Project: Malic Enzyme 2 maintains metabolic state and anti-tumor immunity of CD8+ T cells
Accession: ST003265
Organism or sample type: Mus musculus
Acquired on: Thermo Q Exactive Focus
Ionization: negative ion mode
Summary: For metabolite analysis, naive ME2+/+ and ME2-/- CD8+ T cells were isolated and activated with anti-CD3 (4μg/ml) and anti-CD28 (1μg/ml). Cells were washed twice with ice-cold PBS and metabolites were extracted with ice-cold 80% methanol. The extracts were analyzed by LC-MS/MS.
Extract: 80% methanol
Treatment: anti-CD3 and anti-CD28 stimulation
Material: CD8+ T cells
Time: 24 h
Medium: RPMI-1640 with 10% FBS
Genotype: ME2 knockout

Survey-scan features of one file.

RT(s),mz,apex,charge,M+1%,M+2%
7,159.010,8.3e5,-,-,-
7,180.992,3.6e5,-,-,-
8,146.966,2.0e6,-,-,-
9,154.948,5.0e5,-,-,-
12,178.984,2.0e5,-,-,-
15,76.970,2.2e6,-,-,-
15,146.966,1.9e6,-,-,-
15,116.929,4.6e5,-,-,-
17,76.970,2.2e6,-,-,-
17,180.992,3.1e5,-,-,-
18,159.010,7.6e5,-,-,-
20,154.948,4.5e5,-,-,-
21,116.929,4.7e5,-,-,-
21,393.114,2.6e5,1,28,-
23,289.087,4.2e5,1,17,-
23,106.041,3.3e5,-,-,-
24,513.135,1.3e5,1,30,-
26,179.038,1.9e5,-,-,-
27,76.970,2.1e6,-,-,-
27,116.929,4.9e5,-,-,-
28,138.020,3.3e5,-,-,-
28,120.021,1.6e5,-,-,-
29,197.061,8.6e5,1,11,-
29,73.030,7.5e5,-,-,-
29,194.940,2.8e5,-,-,-
30,180.992,2.9e5,-,-,-
30,179.038,2.1e5,-,-,-
33,76.970,2.1e6,-,-,-
33,106.041,5.0e5,-,-,-
33,317.083,3.8e5,1,22,-
34,112.986,1.0e6,-,-,-
34,159.010,7.6e5,-,-,-
38,182.989,5.7e5,-,-,-
38,116.929,5.2e5,-,-,-
38,135.045,1.4e5,-,-,-
39,146.966,2.1e6,-,-,-
39,121.030,9.4e5,1,8,-
39,141.924,5.1e5,-,-,-
39,138.020,3.4e5,-,-,-
40,179.038,2.2e5,-,-,-
40,213.056,9.0e5,1,16,-
42,159.010,7.8e5,-,-,-
42,180.992,2.8e5,-,-,-
44,106.041,5.3e5,-,-,-
48,182.989,5.7e5,-,-,-
48,180.992,2.8e5,-,-,-
49,194.906,2.3e5,-,-,-
52,218.977,2.0e5,-,-,-
55,159.010,6.8e5,-,-,-
56,116.929,4.6e5,-,-,-
57,134.973,6.2e5,-,-,-
57,106.041,3.9e5,-,-,-
59,333.078,1.7e5,1,25,-
59,178.984,1.3e5,-,-,-
60,76.970,2.0e6,-,-,-
60,141.924,5.5e5,-,-,-
62,194.940,2.7e5,-,-,-
63,134.973,6.5e5,-,-,-
63,114.936,3.3e5,-,-,-
64,179.038,2.1e5,-,-,-
66,180.992,2.9e5,-,-,-
67,182.989,6.0e5,-,-,-
69,76.970,1.8e6,-,-,-
70,73.030,7.8e5,-,-,-
74,116.929,4.3e5,-,-,-
74,180.992,2.7e5,-,-,-
74,194.940,2.5e5,-,-,-
75,141.924,4.9e5,-,-,-
77,179.038,2.0e5,-,-,-
77,156.955,1.5e5,-,-,-
78,172.958,1.0e6,-,-,-
78,83.025,5.5e5,-,-,-
78,106.041,4.9e5,-,-,-
78,194.940,2.5e5,-,-,-
79,180.927,2.1e5,-,-,-
80,73.030,7.8e5,-,-,-
80,182.989,5.7e5,-,-,-
81,76.970,1.7e6,-,-,-
81,172.958,9.7e5,-,-,-
82,162.960,3.0e5,-,-,-
82,180.992,2.6e5,-,-,-
83,218.977,2.0e5,-,-,-
84,106.041,1.1e6,-,-,-
84,83.025,8.9e5,-,-,-
84,121.030,5.5e5,-,-,-
84,89.025,5.3e5,-,-,-
84,179.039,1.9e5,-,-,-
84,109.041,1.4e5,-,-,-
85,138.020,3.3e5,-,-,-
89,76.970,1.7e6,-,-,-
89,196.995,6.8e5,-,-,-
89,118.993,2.6e5,-,-,-
89,121.014,1.5e5,-,-,-
90,141.924,5.5e5,-,-,-
91,176.984,6.1e5,-,-,-
92,73.030,8.0e5,-,-,-
93,134.973,6.3e5,-,-,-
94,76.970,1.6e6,-,-,-
96,73.030,8.0e5,-,-,-
100,141.924,5.1e5,-,-,-
